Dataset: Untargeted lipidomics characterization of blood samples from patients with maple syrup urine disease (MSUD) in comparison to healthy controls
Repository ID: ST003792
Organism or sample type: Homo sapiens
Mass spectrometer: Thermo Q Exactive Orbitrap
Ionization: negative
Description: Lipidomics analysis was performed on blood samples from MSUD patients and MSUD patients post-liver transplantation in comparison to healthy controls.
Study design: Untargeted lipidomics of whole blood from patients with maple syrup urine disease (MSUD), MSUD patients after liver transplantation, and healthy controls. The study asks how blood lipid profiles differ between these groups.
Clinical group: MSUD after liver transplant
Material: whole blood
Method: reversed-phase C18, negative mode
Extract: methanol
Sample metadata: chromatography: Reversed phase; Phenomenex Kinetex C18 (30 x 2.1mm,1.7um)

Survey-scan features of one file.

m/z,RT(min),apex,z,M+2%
325.1659,2.26,3.8e4,2,-
651.3393,2.26,3.5e4,1,-
445.2442,2.26,2.1e4,-,-
680.4144,2.26,1.9e4,-,-
211.0970,2.26,1.8e4,-,-
395.2624,2.26,1.7e4,-,-
287.1501,2.26,1.4e4,-,-
306.1346,2.26,1.3e4,-,-
183.1381,2.26,1.2e4,-,-
493.3899,2.26,9.5e3,-,-
385.2361,2.27,1.8e5,1,-
171.5849,2.27,8.2e4,-,-
576.3308,2.27,7.2e4,1,-
633.5290,2.27,3.5e4,-,-
371.2202,2.27,3.1e4,-,-
194.9050,2.27,2.9e4,-,-
403.1578,2.27,2.7e4,-,-
236.9920,2.27,2.6e4,-,-
915.5066,2.27,2.2e4,-,-
486.2991,2.27,2.0e4,-,-
170.3137,2.27,1.7e4,-,-
162.0478,2.27,1.6e4,-,-
589.4472,2.27,1.4e4,-,-
299.0061,2.27,1.1e4,-,-
403.0002,2.27,8.4e3,-,-
606.3777,2.27,1.7e5,1,-
916.5189,2.27,3.6e4,1,-
427.3218,2.27,3.3e4,-,-
419.3169,2.27,2.4e4,-,-
506.2465,2.27,2.1e4,-,-
421.3323,2.27,1.8e4,-,-
1121.6450,2.28,5.1e4,1,-
688.3827,2.28,4.2e4,-,-
511.3998,2.28,2.0e4,-,-
195.1383,2.28,1.5e4,-,-
202.9867,2.28,1.5e4,-,-
473.3849,2.28,1.5e4,-,-
211.1697,2.28,1.4e4,-,-
407.1872,2.28,1.1e4,-,-
740.4723,2.29,1.5e5,1,-
578.3464,2.29,1.3e5,1,-
585.4375,2.29,1.3e5,1,-
347.2200,2.29,1.1e5,-,-
377.2099,2.29,7.1e4,-,-
421.2448,2.29,6.9e4,-,-
379.1577,2.29,5.7e4,-,-
341.3063,2.29,4.9e4,-,-
207.5543,2.29,4.6e4,-,-
325.2378,2.29,4.0e4,-,-
892.5181,2.29,3.8e4,-,-
443.2393,2.29,3.6e4,-,-
241.0561,2.29,3.6e4,-,-
894.4020,2.29,3.5e4,-,-
493.3529,2.29,3.3e4,-,-
676.3826,2.29,3.1e4,-,-
387.2763,2.29,3.1e4,-,-
573.4518,2.29,3.1e4,-,-
627.4111,2.29,2.9e4,-,-
411.3479,2.29,2.5e4,-,-
339.2534,2.29,1.9e4,-,-
225.1491,2.29,1.9e4,-,-
858.4764,2.29,1.9e4,-,-
593.1229,2.29,1.8e4,-,-
225.1186,2.29,1.8e4,-,-
329.1605,2.29,1.6e4,-,-
136.0754,2.29,1.6e4,-,-
291.1994,2.29,1.5e4,-,-
285.1346,2.29,1.5e4,-,-
673.1907,2.29,1.5e4,-,-
233.1030,2.29,1.4e4,-,-
323.1686,2.29,1.4e4,-,-
271.1918,2.29,1.2e4,-,-
162.0549,2.29,9.9e3,-,-
504.3098,2.30,9.3e4,1,-
539.4316,2.30,8.7e4,1,-
678.3991,2.30,7.9e4,1,-
224.0270,2.30,7.5e4,-,-
225.0247,2.30,5.2e4,-,-
492.3459,2.30,5.0e4,-,-
240.0581,2.30,4.8e4,-,-
534.3201,2.30,4.6e4,-,-
518.2862,2.30,3.8e4,-,-
694.4303,2.30,2.9e4,-,-
449.3269,2.30,2.7e4,-,-
136.8903,2.30,2.4e4,-,-
127.0386,2.30,2.3e4,-,-
397.3321,2.30,1.7e4,-,-
285.2075,2.30,1.7e4,-,-
126.9998,2.30,1.4e4,-,-
331.1400,2.30,1.4e4,-,-
168.1020,2.30,1.3e4,-,-
141.0179,2.30,1.2e4,-,-
466.2938,2.32,1.1e5,-,-
389.2704,2.32,3.9e4,-,-
692.4505,2.32,3.7e4,-,-
305.0234,2.32,3.2e4,-,-
546.3198,2.32,1.9e4,-,-
429.2133,2.32,1.4e4,-,-
393.1720,2.32,1.4e4,-,-
332.1739,2.32,1.1e5,2,-
665.3555,2.32,9.9e4,1,-
471.3325,2.32,6.7e4,1,-
690.3990,2.32,4.8e4,1,-
899.5120,2.32,4.7e4,-,-
906.5001,2.32,2.3e4,-,-
294.1345,2.32,2.1e4,-,-
200.8582,2.32,1.2e4,-,-
471.2621,2.32,9.8e3,-,-
337.2056,2.32,9.3e3,-,-
433.3323,2.33,1.1e5,1,-
900.5241,2.33,9.2e4,1,-
604.3622,2.33,5.6e4,1,-
594.3776,2.33,4.0e4,-,-
415.3217,2.33,2.8e4,-,-
519.4056,2.33,2.1e4,-,-
896.4922,2.33,1.7e4,-,-
493.3896,2.33,1.6e4,-,-
130.0859,2.34,1.7e5,-,-
464.3156,2.34,9.0e4,1,-
219.1750,2.34,3.3e4,-,-
592.3620,2.34,3.3e4,-,-
544.3019,2.34,2.4e4,-,-
421.2723,2.34,2.2e4,-,-
650.4047,2.34,1.5e4,-,-
491.3375,2.34,1.4e4,-,-
411.2518,2.34,1.2e4,-,-
161.9345,2.34,1.0e4,-,-
426.3590,2.36,5.8e4,-,-
442.3902,2.36,5.1e4,-,-
253.1445,2.36,1.3e4,-,-
283.2478,2.36,1.3e4,-,-
664.4196,2.36,1.3e4,-,-
889.4906,2.36,1.2e4,-,-
192.0658,2.36,1.1e4,-,-
708.4459,2.36,1.0e5,1,-
594.3417,2.36,5.9e4,-,-
918.5333,2.36,1.9e4,-,-
630.3774,2.36,1.2e4,-,-
862.5451,2.36,1.2e4,-,-
692.8661,2.37,2.8e4,2,-
197.1175,2.37,1.4e4,-,-
351.2029,2.38,3.2e4,-,-
167.0703,2.38,1.5e4,-,-
459.3269,2.38,1.2e4,-,-
129.0543,2.38,1.4e5,-,-
562.3513,2.38,9.7e4,1,-
381.3374,2.38,4.2e4,-,-
530.3250,2.38,2.7e4,-,-
800.4715,2.38,1.7e4,-,-
485.3482,2.40,1.2e5,-,-
890.5034,2.40,1.0e5,1,-
309.2798,2.40,9.7e4,-,-
413.2909,2.40,8.9e4,1,-
447.3481,2.40,8.8e4,-,-
739.5007,2.40,7.8e4,1,-
512.3954,2.40,5.8e4,-,-
842.4818,2.40,3.4e4,-,-
655.4419,2.40,3.1e4,-,-
221.1211,2.40,2.4e4,-,-
171.0653,2.40,2.1e4,-,-
138.0183,2.40,1.9e4,-,-
155.1066,2.40,1.4e4,-,-
898.5087,2.40,7.9e4,-,-
558.3326,2.40,7.9e4,-,-
872.4929,2.40,6.9e4,1,-
860.5990,2.40,5.6e4,-,-
199.1332,2.40,5.6e4,-,-
173.0444,2.40,5.3e4,-,-
306.1344,2.40,5.1e4,-,-
358.2963,2.40,4.1e4,-,-
245.1027,2.40,4.1e4,-,-
273.1346,2.40,3.7e4,-,-
173.0809,2.40,3.3e4,-,-
367.3211,2.40,3.2e4,-,-
239.1287,2.40,2.6e4,-,-
353.3061,2.40,2.5e4,-,-
169.1223,2.40,2.5e4,-,-
301.1298,2.40,2.5e4,-,-
129.0907,2.40,2.2e4,-,-
450.2988,2.41,1.6e5,-,-
435.3144,2.41,1.4e5,-,-
397.2442,2.41,1.3e5,-,-
419.2390,2.41,1.2e5,-,-
549.4292,2.41,1.0e5,-,-
355.1582,2.41,9.3e4,-,-
413.2218,2.41,8.8e4,-,-
871.4054,2.41,7.8e4,-,-
266.9302,2.41,7.7e4,-,-
949.5269,2.41,7.2e4,1,-
417.3399,2.41,7.2e4,-,-
826.4878,2.41,7.0e4,1,-
351.2206,2.41,7.0e4,-,-
301.2384,2.41,6.3e4,-,-
431.1944,2.41,6.3e4,-,-
473.3637,2.41,5.6e4,-,-
615.4586,2.41,4.5e4,-,-
227.0922,2.41,4.3e4,-,-
245.1390,2.41,4.2e4,-,-
888.4869,2.41,3.8e4,-,-
339.1824,2.41,3.1e4,-,-
241.1442,2.41,2.8e4,-,-
479.2479,2.41,2.7e4,-,-
203.0554,2.41,2.5e4,-,-
187.1331,2.41,2.5e4,-,-
217.0709,2.41,2.4e4,-,-
586.3531,2.41,2.3e4,-,-
270.2837,2.43,8.5e4,-,-
870.4021,2.43,7.7e4,-,-
432.1928,2.43,4.9e4,-,-
588.3672,2.43,4.5e4,-,-
610.3721,2.43,4.2e4,-,-
159.0288,2.43,4.1e4,-,-
870.5127,2.43,3.9e4,-,-
819.4846,2.43,3.1e4,-,-
641.4263,2.43,3.0e4,-,-
219.0868,2.43,2.9e4,-,-
845.5013,2.43,2.6e4,-,-
317.2496,2.43,2.6e4,-,-
257.1389,2.43,2.5e4,-,-
185.1109,2.43,2.5e4,-,-
287.1138,2.43,2.2e4,-,-
165.0182,2.43,2.1e4,-,-
129.0543,2.44,1.5e5,-,-
562.3127,2.44,9.1e4,-,-
902.5390,2.44,9.0e4,1,-
866.5758,2.44,7.4e4,1,-
257.1758,2.44,6.0e4,-,-
632.3934,2.44,4.9e4,-,-
865.5086,2.44,4.1e4,-,-
591.4632,2.44,3.8e4,-,-
293.2488,2.44,3.7e4,-,-
846.5130,2.44,3.5e4,-,-
191.1069,2.44,3.2e4,-,-
852.5030,2.44,2.9e4,-,-
868.4977,2.44,2.3e4,-,-
474.2219,2.44,2.0e4,-,-
882.5136,2.44,1.2e5,-,-
578.3465,2.44,1.0e5,-,-
590.3826,2.44,5.9e4,-,-
185.0810,2.44,5.5e4,-,-
355.2648,2.44,5.0e4,-,-
213.0764,2.44,2.4e4,-,-
143.0337,2.44,2.3e4,-,-
411.3479,2.44,2.3e4,-,-
499.3639,2.45,1.3e5,1,-
669.4584,2.45,1.1e5,-,-
384.3122,2.45,5.2e4,-,-
548.4169,2.45,4.5e4,-,-
155.0702,2.45,2.6e4,-,-
644.3933,2.45,2.2e4,-,-
131.0336,2.45,1.8e4,-,-
355.2853,2.46,1.7e5,1,-
671.2683,2.46,9.8e4,-,-
904.5554,2.46,7.7e4,1,-
604.3618,2.46,2.6e4,-,-
287.1503,2.46,1.8e4,-,-
343.2124,2.46,1.7e4,-,-
165.1023,2.46,1.5e4,-,-
506.3248,2.47,1.5e5,1,-
537.4885,2.47,1.5e5,-,-
802.4879,2.47,1.3e5,1,-
593.4789,2.47,1.3e5,1,-
425.3636,2.47,7.4e4,-,-
864.5608,2.47,7.1e4,1,-
883.5176,2.47,6.6e4,-,-
449.3634,2.47,5.3e4,-,-
559.4710,2.47,4.9e4,-,-
844.4973,2.47,4.8e4,-,-
447.1345,2.47,3.4e4,-,-
266.1515,2.47,2.0e4,-,-
166.0499,2.47,1.3e4,-,-
379.2253,2.48,1.3e5,-,-
884.5293,2.48,1.2e5,1,-
349.2358,2.48,1.1e5,-,-
158.9379,2.48,9.1e4,-,-
1049.5125,2.48,7.4e4,-,-
445.2546,2.48,6.9e4,-,-
203.7730,2.48,6.2e4,-,-
423.2604,2.48,6.0e4,-,-
587.4528,2.48,5.4e4,-,-
818.4824,2.48,5.4e4,-,-
327.2540,2.48,5.1e4,-,-
461.3306,2.48,5.0e4,-,-
381.1737,2.48,4.7e4,-,-
377.2365,2.48,3.7e4,-,-
182.9877,2.48,3.4e4,-,-
457.2107,2.48,2.9e4,-,-
475.3219,2.48,2.7e4,-,-
225.1181,2.48,1.8e4,-,-
873.5319,2.48,1.5e4,-,-
223.1335,2.48,1.5e4,-,-
351.2028,2.48,1.5e4,-,-
548.3353,2.49,4.8e4,-,-
933.5342,2.49,4.3e4,1,-
672.1887,2.49,2.9e4,-,-
566.3825,2.49,2.9e4,-,-
341.2060,2.49,2.7e4,-,-
820.5342,2.49,2.4e4,-,-
790.5227,2.49,1.7e4,-,-
157.0345,2.49,1.4e4,-,-
371.2440,2.49,1.3e4,-,-
591.3901,2.50,1.6e5,-,-
491.3198,2.50,1.4e5,1,-
703.4562,2.50,8.5e4,1,-
606.3777,2.50,6.4e4,1,-
375.2756,2.50,4.3e4,-,-
550.2819,2.50,3.7e4,-,-
880.4970,2.50,3.5e4,-,-
622.3728,2.50,3.2e4,-,-
580.3616,2.50,2.7e4,-,-
912.5614,2.50,2.3e4,-,-
429.2132,2.50,2.1e4,-,-
215.1283,2.50,2.0e4,-,-
165.0182,2.50,1.5e4,-,-
547.3071,2.51,7.9e4,-,-
339.2330,2.51,7.4e4,-,-
596.3937,2.51,5.1e4,1,-
425.1854,2.51,4.8e4,-,-
297.0469,2.51,4.5e4,-,-
240.0581,2.51,4.2e4,-,-
594.3778,2.51,4.0e4,-,-
218.0059,2.51,3.6e4,-,-
254.2205,2.51,3.4e4,-,-
194.9050,2.51,2.7e4,-,-
241.0561,2.51,2.4e4,-,-
856.4977,2.52,1.4e5,1,-
828.5031,2.52,1.4e5,1,-
562.3513,2.52,9.4e4,1,-
706.8817,2.52,9.2e4,2,-
250.1446,2.52,6.9e4,-,-
224.0272,2.52,4.5e4,-,-
225.0247,2.52,3.5e4,-,-
594.4144,2.52,2.8e4,-,-
628.3981,2.52,1.7e4,-,-
505.3359,2.53,1.5e5,1,-
573.4526,2.53,5.9e4,1,-
729.4719,2.53,3.1e4,-,-
475.3788,2.53,2.1e4,-,-
315.1811,2.53,2.0e4,-,-
373.2953,2.53,1.2e4,-,-
466.3300,2.54,1.1e5,1,-
890.5762,2.54,9.6e4,-,-
546.3181,2.54,5.2e4,-,-
854.5188,2.54,4.4e4,1,-
309.1531,2.54,1.2e4,-,-
415.3067,2.55,1.3e5,1,-
886.5449,2.55,9.6e4,1,-
888.5607,2.55,9.5e4,1,-
622.4090,2.55,3.1e4,-,-
599.5444,2.55,2.8e4,-,-
535.3409,2.55,2.8e4,-,-
847.5537,2.55,2.4e4,-,-
775.5609,2.55,1.9e4,-,-
411.3481,2.55,1.7e4,-,-
367.3219,2.55,1.6e4,-,-
215.1648,2.55,1.4e4,-,-
313.2386,2.55,1.3e4,-,-
761.5458,2.56,5.6e4,-,-
736.4783,2.56,4.6e4,-,-
351.2519,2.56,3.6e4,-,-
521.4207,2.56,1.9e4,-,-
451.3795,2.56,1.7e4,-,-
200.8582,2.56,1.5e4,-,-
840.5027,2.57,7.9e4,1,-
490.3303,2.57,6.4e4,-,-
357.2801,2.57,5.2e4,-,-
891.5798,2.57,4.4e4,-,-
719.8895,2.57,4.3e4,2,-
361.2960,2.57,3.9e4,-,-
202.0287,2.57,2.4e4,-,-
501.3432,2.57,1.8e4,-,-
913.5647,2.57,1.4e4,-,-
343.2855,2.57,1.3e4,-,-
727.4561,2.57,1.2e4,-,-
207.0116,2.57,1.1e4,-,-
403.2641,2.58,1.1e5,1,-
787.4967,2.58,9.5e4,1,-
360.1931,2.58,7.1e4,-,-
477.3583,2.58,4.7e4,-,-
495.4057,2.58,4.4e4,1,-
282.2441,2.58,3.2e4,-,-
576.3671,2.58,2.3e4,-,-
327.1905,2.58,2.0e4,-,-
580.3617,2.58,1.6e4,-,-
577.4837,2.58,1.5e4,-,-
366.2208,2.58,1.4e4,-,-
590.3828,2.58,1.3e5,1,-
429.3373,2.58,2.9e4,-,-
893.5401,2.58,2.6e4,1,-
230.1394,2.58,1.9e4,-,-
301.1658,2.58,1.7e4,-,-
849.5101,2.58,1.6e4,-,-
461.0148,2.58,1.3e4,-,-
818.5206,2.59,1.3e5,1,-
1095.6434,2.59,8.6e4,1,-
501.3953,2.59,3.7e4,-,-
463.0119,2.59,3.1e4,-,-
403.3065,2.59,2.9e4,-,-
1190.5854,2.59,2.9e4,1,-
713.8896,2.59,2.2e4,-,-
